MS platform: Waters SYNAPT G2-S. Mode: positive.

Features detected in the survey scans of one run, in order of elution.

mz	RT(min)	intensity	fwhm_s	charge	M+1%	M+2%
197.9087	5.45	5.4e2	190	-	-	-
138.9730	5.45	3.3e2	81	-	-	-
317.8525	5.45	3.1e2	105	-	-	-
214.8959	5.45	2.9e2	20	-	-	-
755.3702	5.51	3.0e3	25	-	-	-
288.9236	5.51	3.9e2	16	-	-	-
126.9595	5.51	2.9e2	109	-	-	-
158.9611	5.59	2.4e3	260	-	-	-
755.1153	5.59	2.1e3	16	2	147	-
290.8571	5.59	2.1e3	207	-	-	-
209.9402	5.59	1.1e3	222	-	-	-
159.9568	5.59	7.9e2	28	-	-	-
213.8878	5.59	6.9e2	113	-	-	-
237.9369	5.59	5.6e2	37	-	-	-
313.2126	5.59	4.8e2	20	-	-	-
144.9821	5.59	4.3e2	105	-	-	-
367.8247	5.59	3.9e2	25	-	-	-
126.9714	5.65	2.2e3	257	-	-	-
286.9198	5.65	1.4e3	207	-	-	-
227.8833	5.65	9.4e2	40	-	-	-
266.9144	5.65	6.1e2	72	-	-	-
131.9507	5.73	9.0e2	125	-	-	-
111.9683	5.73	8.9e2	273	-	-	-
219.9290	5.73	4.8e2	145	-	-	-
206.9482	5.73	4.6e2	25	-	-	-
331.2075	5.79	2.2e3	29	-	-	-
114.9710	5.79	1.7e3	220	-	-	-
197.9138	5.79	9.8e2	33	-	-	-
103.9557	5.79	6.6e2	224	-	-	-
701.3875	5.85	2.9e3	29	-	-	-
177.1117	5.85	2.6e3	41	-	-	-
569.3083	5.85	1.6e3	12	-	-	-
699.3754	5.85	7.9e2	28	-	-	-
715.1955	5.99	2.7e3	17	-	-	-
478.2570	6.13	1.3e3	29	-	-	-
835.4101	6.27	1.9e3	26	-	-	-
778.5321	6.27	1.3e3	25	-	-	-
433.2741	6.27	1.3e3	34	-	-	-
477.3008	6.33	1.0e3	34	-	-	-
762.4988	6.42	1.8e3	44	-	-	-
830.5599	6.48	2.8e3	47	-	-	-
738.5002	6.48	1.9e3	55	-	-	-
757.5517	6.56	2.2e3	42	-	-	-
325.2511	6.62	3.0e3	16	-	-	-
805.4001	6.62	3.0e3	26	1	42	-
830.3578	6.62	2.8e3	21	-	-	-
277.1941	6.62	2.2e3	16	-	-	-
293.2242	6.62	1.9e3	16	-	-	-
189.1269	6.62	1.8e3	85	-	-	-
623.4990	6.62	1.8e3	35	-	-	-
191.1421	6.71	1.6e3	72	-	-	-
293.1712	6.77	2.9e3	26	-	-	-
175.1113	6.77	2.4e3	55	-	-	-
505.3119	6.77	1.8e3	39	-	-	-
161.0958	6.77	1.5e3	51	-	-	-
791.5355	6.91	1.7e3	35	-	-	-
413.3039	6.98	2.7e3	17	-	-	-
393.2219	6.98	2.7e3	42	-	-	-
273.1838	7.12	2.9e3	21	-	-	-
166.0746	7.12	2.7e3	55	-	-	-
544.4011	7.12	2.5e3	21	-	-	-
769.5500	7.12	1.7e3	47	-	-	-
349.1967	7.12	1.7e3	65	-	-	-
377.2272	7.20	2.9e3	44	-	-	-
321.2480	7.20	2.7e3	26	-	-	-
118.0650	7.20	2.6e3	44	-	-	-
263.1785	7.20	2.5e3	30	-	-	-
193.1215	7.20	2.4e3	30	-	-	-
105.0697	7.20	2.3e3	76	-	-	-
215.1784	7.20	2.2e3	47	-	-	-
121.1011	7.20	2.0e3	51	-	-	-
279.2091	7.20	1.9e3	77	-	-	-
149.1322	7.20	1.9e3	90	-	-	-
177.1271	7.20	1.9e3	69	-	-	-
822.3727	7.20	1.8e3	26	-	-	-
259.0964	7.20	1.7e3	39	-	-	-
267.0977	7.20	1.7e3	21	-	-	-
637.4073	7.27	3.1e3	18	-	-	-
156.0922	7.27	3.0e3	42	-	-	-
207.1156	7.27	2.9e3	64	-	-	-
243.1733	7.27	2.9e3	46	-	-	-
251.1787	7.27	2.8e3	42	-	-	-
192.0800	7.27	2.8e3	64	-	-	-
170.1074	7.27	2.7e3	26	-	-	-
154.0763	7.27	2.7e3	30	-	-	-
395.2372	7.27	2.4e3	44	-	-	-
191.0849	7.27	2.2e3	21	-	-	-
180.0905	7.27	2.2e3	30	-	-	-
168.0923	7.27	2.1e3	30	-	-	-
107.0854	7.27	2.1e3	51	-	-	-
219.1372	7.27	2.1e3	42	-	-	-
221.1325	7.27	2.1e3	26	-	-	-
182.1073	7.27	2.1e3	16	-	-	-
215.1424	7.27	1.9e3	64	-	-	-
196.1227	7.27	1.9e3	21	-	-	-
265.1938	7.27	1.8e3	25	-	-	-
163.0538	7.27	1.7e3	21	-	-	-
212.1504	7.27	1.7e3	34	-	-	-
217.1579	7.27	1.6e3	69	-	-	-
127.0537	7.27	1.5e3	18	-	-	-
535.1961	7.27	1.5e3	25	-	-	-
563.2266	7.33	2.7e3	26	2	70	-
408.2164	7.33	2.0e3	21	-	-	-
562.1894	7.33	1.9e3	30	-	-	-
203.1425	7.33	1.7e3	52	-	-	-
261.1460	7.33	1.5e3	47	-	-	-
382.2035	7.33	1.3e3	25	-	-	-
259.6144	7.41	2.4e3	30	-	-	-
396.2567	7.41	2.4e3	35	-	-	-
444.2533	7.41	2.3e3	26	-	-	-
830.3575	7.41	1.9e3	21	2	111	-
189.1633	7.41	1.8e3	89	-	-	-
562.2285	7.41	1.7e3	21	-	-	-
598.2099	7.41	1.6e3	30	-	-	-
824.8780	7.41	1.5e3	21	-	-	-
407.2919	7.48	2.6e3	86	-	-	-
411.3230	7.48	2.5e3	77	-	-	-
544.1786	7.48	2.5e3	35	-	-	-
818.4047	7.48	2.3e3	21	-	-	-
268.6009	7.48	2.2e3	35	-	-	-
576.2079	7.48	2.1e3	26	-	-	-
278.6096	7.48	1.9e3	26	-	-	-
377.1945	7.56	2.5e3	17	-	-	-
788.6042	7.56	2.0e3	21	-	-	-
221.1523	7.56	1.9e3	47	-	-	-
109.1010	7.62	2.8e3	47	-	-	-
417.1852	7.62	2.0e3	47	-	-	-
287.1993	7.62	1.9e3	72	-	-	-
291.1565	7.62	1.4e3	25	-	-	-
479.2976	7.70	2.2e3	47	-	-	-
177.1634	7.70	1.6e3	59	-	-	-
497.3195	7.70	1.6e3	47	-	-	-
536.2623	7.70	1.1e3	16	-	-	-
117.9593	7.77	2.9e3	98	-	-	-
447.3077	7.77	2.5e3	38	-	-	-
375.1757	7.77	1.5e3	21	-	-	-
579.2646	7.83	1.7e3	33	-	-	-
265.1782	7.83	1.4e3	43	-	-	-
345.2022	7.83	1.3e3	42	-	-	-
451.2818	7.83	1.2e3	38	-	-	-
143.9806	7.83	1.2e3	46	-	-	-
387.2865	7.83	1.1e3	30	-	-	-
241.8835	7.83	1.0e3	33	-	-	-
387.1761	7.91	3.0e3	68	-	-	-
449.3234	7.91	2.3e3	22	-	-	-
215.8885	7.91	2.0e3	67	-	-	-
335.2182	7.91	1.8e3	67	-	-	-
319.2244	7.91	1.7e3	22	-	-	-
759.5668	7.91	1.7e3	72	-	-	-
405.1658	7.91	1.5e3	30	-	-	-
487.2640	7.91	1.1e3	42	-	-	-
141.9580	7.91	7.6e2	30	-	-	-
341.2083	7.97	2.5e3	26	-	-	-
277.1411	7.97	1.5e3	30	-	-	-
235.1674	7.97	1.2e3	42	-	-	-
343.1899	7.97	9.0e2	42	-	-	-
184.8853	7.97	8.1e2	37	-	-	-
767.5338	8.05	2.9e3	146	-	-	-
443.2766	8.05	1.7e3	30	-	-	-
568.2609	8.05	1.6e3	54	-	-	-
478.2945	8.05	1.5e3	25	-	-	-
100.5099	8.05	1.1e3	46	-	-	-
743.5258	8.05	9.3e2	26	-	-	-
143.9587	8.05	7.9e2	38	-	-	-
814.5277	8.05	7.7e2	25	-	-	-
102.9544	8.11	1.5e3	67	-	-	-
293.1714	8.11	1.4e3	17	-	-	-
399.1761	8.11	1.1e3	51	-	-	-
221.0801	8.20	2.4e3	39	-	-	-
249.1831	8.20	1.9e3	26	-	-	-
601.5147	8.20	1.2e3	51	-	-	-
103.9559	8.20	1.1e3	42	-	-	-
203.1422	8.20	8.8e2	30	-	-	-
213.8879	8.20	6.6e2	30	-	-	-
339.2664	8.26	1.4e3	67	-	-	-
665.2618	8.26	1.3e3	42	-	-	-
140.9927	8.26	1.3e3	64	-	-	-
612.3476	8.26	9.3e2	17	-	-	-
133.9745	8.26	6.8e2	17	-	-	-
592.2604	8.32	2.9e3	59	1	33	-
165.9910	8.32	1.8e3	90	-	-	-
339.1117	8.32	1.8e3	21	-	-	-
361.1984	8.32	1.7e3	21	-	-	-
659.2527	8.32	1.6e3	44	-	-	-
243.8836	8.32	1.6e3	59	-	-	-
561.3354	8.32	9.9e2	21	-	-	-
619.2829	8.32	9.4e2	17	-	-	-
167.9862	8.32	9.3e2	38	-	-	-
535.3183	8.40	2.8e3	12	-	-	-
621.2988	8.40	2.6e3	67	-	-	-
491.2950	8.40	2.3e3	16	-	-	-
165.0478	8.40	1.8e3	81	-	-	-
560.2403	8.40	9.7e2	25	-	-	-
140.0681	8.46	2.6e3	51	-	-	-
133.0636	8.46	2.5e3	164	-	-	-
558.2170	8.46	2.2e3	44	-	-	-
203.1790	8.55	2.9e3	30	-	-	-
497.1577	8.55	2.7e3	30	-	-	-
538.2558	8.61	1.8e3	34	-	-	-
651.5293	8.61	1.1e3	59	-	-	-
